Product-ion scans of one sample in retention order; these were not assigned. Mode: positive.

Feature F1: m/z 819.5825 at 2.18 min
STRONG [above 30% of base peak]: 184.079 808.632 | MEDIUM [5-30%]: 262.054 532.088 749.567 790.574 801.594 | WEAK [below 5%]: 45.921 58.073 101.877

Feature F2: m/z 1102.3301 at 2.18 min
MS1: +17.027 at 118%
STRONG [above 30% of base peak]: 164.808 181.987 206.072 220.167 221.140 345.771 352.892 410.027 757.684 819.599

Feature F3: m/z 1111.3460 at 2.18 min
STRONG [above 30% of base peak]: 1102.331 1102.830 | MEDIUM [5-30%]: 56.958 135.023 423.311 578.292 752.571 764.554 885.819 1111.355

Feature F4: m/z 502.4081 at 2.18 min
STRONG [above 30% of base peak]: 502.407 | MEDIUM [5-30%]: 43.050 60.084 79.053 85.038 91.058 95.087 147.124 177.121 183.024

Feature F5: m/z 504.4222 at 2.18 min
STRONG [above 30% of base peak]: 85.029 502.398 504.419 | MEDIUM [5-30%]: 53.921 57.073 60.081 71.036 89.064 254.249 444.733

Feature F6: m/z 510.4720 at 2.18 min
STRONG [above 30% of base peak]: 510.475 | MEDIUM [5-30%]: 85.030 504.432 | WEAK [below 5%]: 45.974 51.069 114.094 134.107 174.813 201.117 213.902

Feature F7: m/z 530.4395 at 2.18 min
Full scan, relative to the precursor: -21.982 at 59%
STRONG [above 30% of base peak]: 510.472 530.446 | MEDIUM [5-30%]: 60.078 67.054 79.056 85.033 107.084 109.105 119.855 133.104

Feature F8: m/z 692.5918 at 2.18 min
STRONG [above 30% of base peak]: 184.079

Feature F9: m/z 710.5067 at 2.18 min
STRONG [above 30% of base peak]: 184.081 569.475 692.552 | MEDIUM [5-30%]: 186.084 285.258 667.461

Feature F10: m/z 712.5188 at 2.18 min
STRONG [above 30% of base peak]: 571.505 | MEDIUM [5-30%]: 285.251 569.478 653.444 712.518

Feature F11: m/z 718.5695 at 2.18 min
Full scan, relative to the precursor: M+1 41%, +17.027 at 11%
STRONG [above 30% of base peak]: 184.081 718.570

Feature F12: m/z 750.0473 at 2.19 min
STRONG [above 30% of base peak]: 184.079 718.574

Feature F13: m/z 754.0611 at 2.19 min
STRONG [above 30% of base peak]: 184.079 695.500 | MEDIUM [5-30%]: 86.097 146.987 549.507 570.474 571.495 613.552 694.481 750.552

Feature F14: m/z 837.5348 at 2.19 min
STRONG [above 30% of base peak]: 184.083 262.063 752.556 801.590 | MEDIUM [5-30%]: 116.100 137.062 263.068 727.545 742.489 819.591

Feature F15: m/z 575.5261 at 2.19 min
STRONG [above 30% of base peak]: 575.527 | MEDIUM [5-30%]: 65.963 80.032 83.088 93.071 109.108 111.118 135.119 219.215 237.228

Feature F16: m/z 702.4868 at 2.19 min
STRONG [above 30% of base peak]: 184.081

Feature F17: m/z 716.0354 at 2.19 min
STRONG [above 30% of base peak]: 184.081 575.531 | MEDIUM [5-30%]: 708.569 | WEAK [below 5%]: 185.077

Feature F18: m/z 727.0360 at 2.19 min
STRONG [above 30% of base peak]: 146.985 543.455 575.527 667.461 668.456 | MEDIUM [5-30%]: 86.100 184.079 521.489 544.458 716.553

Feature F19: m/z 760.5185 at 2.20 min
STRONG [above 30% of base peak]: 184.079 | MEDIUM [5-30%]: 185.085 | WEAK [below 5%]: 727.542

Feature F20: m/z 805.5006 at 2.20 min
STRONG [above 30% of base peak]: 184.077 760.623 | MEDIUM [5-30%]: 805.502

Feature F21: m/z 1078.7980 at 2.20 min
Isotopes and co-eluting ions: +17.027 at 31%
STRONG [above 30% of base peak]: 726.526 727.538 805.590 | MEDIUM [5-30%]: 201.815 204.966 700.534 724.516 728.550 745.978 754.558

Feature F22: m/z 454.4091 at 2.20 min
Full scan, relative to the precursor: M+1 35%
STRONG [above 30% of base peak]: 85.031 454.408 | MEDIUM [5-30%]: 60.081 73.033 137.111 144.107 269.194 283.199 302.240 395.346

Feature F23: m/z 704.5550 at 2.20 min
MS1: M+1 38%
STRONG [above 30% of base peak]: 184.081 704.550

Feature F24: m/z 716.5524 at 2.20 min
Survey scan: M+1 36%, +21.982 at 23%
STRONG [above 30% of base peak]: 184.081 704.554 | MEDIUM [5-30%]: 575.531

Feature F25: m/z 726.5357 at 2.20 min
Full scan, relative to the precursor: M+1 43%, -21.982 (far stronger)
STRONG [above 30% of base peak]: 726.538 | MEDIUM [5-30%]: 575.524 667.461 | WEAK [below 5%]: 86.099 146.985 184.083 521.473 543.465 716.560

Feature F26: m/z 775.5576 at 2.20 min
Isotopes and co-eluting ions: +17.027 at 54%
STRONG [above 30% of base peak]: 726.541 | MEDIUM [5-30%]: 184.081 543.459 667.461 775.552

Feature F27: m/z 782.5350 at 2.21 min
STRONG [above 30% of base peak]: 184.081 262.059 | MEDIUM [5-30%]: 599.525 641.532 723.522 775.635 | WEAK [below 5%]: 86.100 185.087

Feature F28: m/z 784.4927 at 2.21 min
STRONG [above 30% of base peak]: 184.081 | MEDIUM [5-30%]: 262.061 726.530 782.609 | WEAK [below 5%]: 704.565

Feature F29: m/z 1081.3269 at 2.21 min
STRONG [above 30% of base peak]: 704.550 784.620 | MEDIUM [5-30%]: 184.081 230.922 262.061 329.710 413.109 649.276 726.522 1081.333

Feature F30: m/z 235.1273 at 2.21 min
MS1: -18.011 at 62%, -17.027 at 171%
STRONG [above 30% of base peak]: 110.076 235.129 | MEDIUM [5-30%]: 50.973 70.070 81.059 82.059 83.061 84.053 162.113 207.137

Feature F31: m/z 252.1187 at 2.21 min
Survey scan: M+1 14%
STRONG [above 30% of base peak]: 136.067

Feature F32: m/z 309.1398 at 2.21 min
STRONG [above 30% of base peak]: 136.067 | MEDIUM [5-30%]: 91.057 128.059 174.067 | WEAK [below 5%]: 87.026 100.044 119.039 146.065 177.114 193.114

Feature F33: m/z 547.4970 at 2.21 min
STRONG [above 30% of base peak]: 81.070 95.087 237.234 547.493 | MEDIUM [5-30%]: 83.086 97.106 121.106 128.062 135.118 219.221

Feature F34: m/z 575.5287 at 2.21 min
STRONG [above 30% of base peak]: 575.531 | MEDIUM [5-30%]: 69.070 71.085 81.070 83.090 95.089 111.119 265.267 386.292 547.493

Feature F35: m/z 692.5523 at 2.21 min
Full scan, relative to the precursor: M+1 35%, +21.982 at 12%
STRONG [above 30% of base peak]: 184.081 692.553

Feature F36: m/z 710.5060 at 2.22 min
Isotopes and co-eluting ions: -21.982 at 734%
STRONG [above 30% of base peak]: 184.083 692.553 | MEDIUM [5-30%]: 164.011 569.485 710.516 | WEAK [below 5%]: 667.479

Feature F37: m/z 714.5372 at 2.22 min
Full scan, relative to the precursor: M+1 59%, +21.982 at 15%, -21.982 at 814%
STRONG [above 30% of base peak]: 573.510 714.530 | MEDIUM [5-30%]: 655.454 710.512

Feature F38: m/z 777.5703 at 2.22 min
STRONG [above 30% of base peak]: 184.086 573.506 714.526 | MEDIUM [5-30%]: 84.987 86.101 185.085 237.769 450.319 655.465 759.562

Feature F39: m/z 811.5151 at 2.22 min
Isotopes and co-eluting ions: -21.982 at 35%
STRONG [above 30% of base peak]: 184.079 726.534 811.521 | MEDIUM [5-30%]: 54.914 185.085 262.066 263.065 543.459 667.468 777.514

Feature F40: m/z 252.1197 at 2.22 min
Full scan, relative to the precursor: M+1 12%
STRONG [above 30% of base peak]: 136.068

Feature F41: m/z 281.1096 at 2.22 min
STRONG [above 30% of base peak]: 136.068 | MEDIUM [5-30%]: 101.025 148.064 150.030 236.090 | WEAK [below 5%]: 178.078

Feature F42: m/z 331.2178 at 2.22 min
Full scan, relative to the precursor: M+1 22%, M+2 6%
STRONG [above 30% of base peak]: 210.193 268.179 | MEDIUM [5-30%]: 81.071 97.013 98.985 130.067 136.066 251.158 286.198 331.222

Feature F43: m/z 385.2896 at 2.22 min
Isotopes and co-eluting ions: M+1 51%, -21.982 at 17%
STRONG [above 30% of base peak]: 43.055 65.039 67.057 79.061 81.073 91.057 93.071 95.090 136.068 295.217

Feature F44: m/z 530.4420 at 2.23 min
STRONG [above 30% of base peak]: 530.441 | MEDIUM [5-30%]: 60.086 67.054 81.070 83.089 93.074 121.102 252.117 327.900 389.282

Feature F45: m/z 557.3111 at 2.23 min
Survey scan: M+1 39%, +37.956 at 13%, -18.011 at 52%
STRONG [above 30% of base peak]: 385.300 | MEDIUM [5-30%]: 93.074 95.087 119.091 121.105 122.074 195.017 293.240 530.435 557.318

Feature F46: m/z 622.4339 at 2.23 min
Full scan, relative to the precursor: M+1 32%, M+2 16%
STRONG [above 30% of base peak]: 184.084 622.432 | MEDIUM [5-30%]: 385.294 481.378 | WEAK [below 5%]: 101.912 104.087 130.995 189.129 269.253 311.257

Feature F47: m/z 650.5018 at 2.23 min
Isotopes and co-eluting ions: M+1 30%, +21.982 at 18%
STRONG [above 30% of base peak]: 184.077 650.507 | MEDIUM [5-30%]: 622.436

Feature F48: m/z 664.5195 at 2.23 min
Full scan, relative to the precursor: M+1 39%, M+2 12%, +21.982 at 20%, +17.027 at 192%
STRONG [above 30% of base peak]: 184.078 664.525 | MEDIUM [5-30%]: 608.410 650.511 | WEAK [below 5%]: 523.508

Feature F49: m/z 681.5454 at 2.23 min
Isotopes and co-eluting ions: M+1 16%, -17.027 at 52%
STRONG [above 30% of base peak]: 184.078 185.083 186.086 681.537 | MEDIUM [5-30%]: 187.094 664.518

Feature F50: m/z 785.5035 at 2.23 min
STRONG [above 30% of base peak]: 184.075 549.506 700.518 | MEDIUM [5-30%]: 185.087 548.501 641.431 690.544 | WEAK [below 5%]: 454.314 547.485 644.564

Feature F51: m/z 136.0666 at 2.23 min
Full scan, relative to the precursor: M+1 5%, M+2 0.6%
STRONG [above 30% of base peak]: 119.039 | MEDIUM [5-30%]: 65.015 67.032 92.027 94.043 109.012 136.066

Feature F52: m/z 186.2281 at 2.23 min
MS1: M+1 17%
STRONG [above 30% of base peak]: 119.039 | MEDIUM [5-30%]: 41.039 43.055 55.030 57.071 71.086 74.101 98.068 101.016 136.070

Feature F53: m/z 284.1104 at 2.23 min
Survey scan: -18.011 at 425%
STRONG [above 30% of base peak]: 136.066

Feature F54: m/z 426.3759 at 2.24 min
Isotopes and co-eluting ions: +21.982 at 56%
STRONG [above 30% of base peak]: 85.030 | MEDIUM [5-30%]: 60.080 71.086 136.070 157.049 247.254 284.351 367.297

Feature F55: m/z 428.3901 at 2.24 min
STRONG [above 30% of base peak]: 85.032 428.392 | MEDIUM [5-30%]: 60.081 70.994 83.089 95.087 144.108 267.276 369.312 426.381

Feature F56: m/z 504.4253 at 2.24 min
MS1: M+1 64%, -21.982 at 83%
STRONG [above 30% of base peak]: 504.421 | MEDIUM [5-30%]: 60.084 81.071 85.030 95.090 121.107 133.111 428.400 | WEAK [below 5%]: 69.072 83.088

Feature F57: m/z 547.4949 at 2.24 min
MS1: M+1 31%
STRONG [above 30% of base peak]: 504.424 547.498 | MEDIUM [5-30%]: 55.057 69.070 81.075 95.087 121.107 135.124 137.141 237.225

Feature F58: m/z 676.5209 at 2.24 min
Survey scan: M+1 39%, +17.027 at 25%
STRONG [above 30% of base peak]: 184.080 676.516

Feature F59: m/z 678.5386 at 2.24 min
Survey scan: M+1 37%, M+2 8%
STRONG [above 30% of base peak]: 184.080 678.535

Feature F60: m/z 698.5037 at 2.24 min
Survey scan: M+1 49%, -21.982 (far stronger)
STRONG [above 30% of base peak]: 547.495 | MEDIUM [5-30%]: 515.430 639.422

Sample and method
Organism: Homo sapiens
Acquired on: ABI Sciex 6600 TripleTOF
Material: breast cancer cells
Genotype: YEATS4 knockdown
Strain: MCF-7
Sample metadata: sample source: MCF-7 cell
Study: Untargeted metabolomic profile in control and YEATS4 knockdown MCF-7 cells
Repository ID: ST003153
